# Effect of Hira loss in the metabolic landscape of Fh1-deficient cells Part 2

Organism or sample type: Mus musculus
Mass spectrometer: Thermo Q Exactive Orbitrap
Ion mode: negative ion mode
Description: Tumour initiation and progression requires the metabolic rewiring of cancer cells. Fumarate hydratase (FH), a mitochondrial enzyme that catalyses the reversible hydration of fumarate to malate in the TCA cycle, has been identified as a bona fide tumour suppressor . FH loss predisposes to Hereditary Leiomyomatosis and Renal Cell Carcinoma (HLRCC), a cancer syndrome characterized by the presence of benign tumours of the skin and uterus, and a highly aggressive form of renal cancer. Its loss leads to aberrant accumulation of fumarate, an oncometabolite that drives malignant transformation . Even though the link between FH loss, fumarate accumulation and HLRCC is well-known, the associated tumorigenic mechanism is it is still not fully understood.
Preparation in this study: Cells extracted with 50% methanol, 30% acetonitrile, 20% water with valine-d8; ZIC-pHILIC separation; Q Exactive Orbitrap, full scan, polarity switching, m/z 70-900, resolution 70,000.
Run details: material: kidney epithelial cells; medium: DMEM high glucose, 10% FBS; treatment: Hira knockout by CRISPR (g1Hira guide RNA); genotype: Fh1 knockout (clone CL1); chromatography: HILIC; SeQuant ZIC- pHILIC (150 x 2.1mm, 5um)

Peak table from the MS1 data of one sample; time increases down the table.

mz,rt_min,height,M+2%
249.171,12.42,2.4e5,-
514.823,12.42,1.8e5,-
105.019,12.42,1.7e5,-
185.118,12.44,1.2e5,-
91.040,12.46,2.8e5,-
137.036,12.46,1.2e5,-
706.814,12.48,2.8e5,-
261.038,12.48,1.9e5,-
93.019,12.48,1.3e5,-
112.986,12.48,1.3e5,-
136.962,12.48,1.2e5,-
214.071,12.48,1.1e5,-
169.066,12.48,1.1e5,-
103.999,12.50,3.1e5,-
131.035,12.50,2.2e5,-
534.805,12.50,2.0e5,-
96.979,12.50,1.8e5,-
445.053,12.50,1.6e5,-
804.789,12.50,1.6e5,-
323.029,12.50,1.6e5,-
172.025,12.50,9.6e4,-
610.800,12.52,8.6e5,-
143.071,12.52,2.7e5,-
513.823,12.52,1.6e5,-
287.995,12.52,1.4e5,-
109.041,12.52,1.0e5,-
244.059,12.52,9.3e4,-
182.997,12.54,1.5e5,-
130.095,12.54,1.3e5,-
632.783,12.54,1.1e5,-
510.860,12.56,7.3e5,-
532.842,12.56,1.7e5,-
189.052,12.58,9.8e5,-
96.967,12.58,3.9e5,-
601.989,12.58,2.1e5,-
113.025,12.58,1.7e5,-
223.028,12.58,9.0e4,-
608.837,12.61,4.6e5,-
260.026,12.61,1.8e5,-
358.003,12.61,1.4e5,-
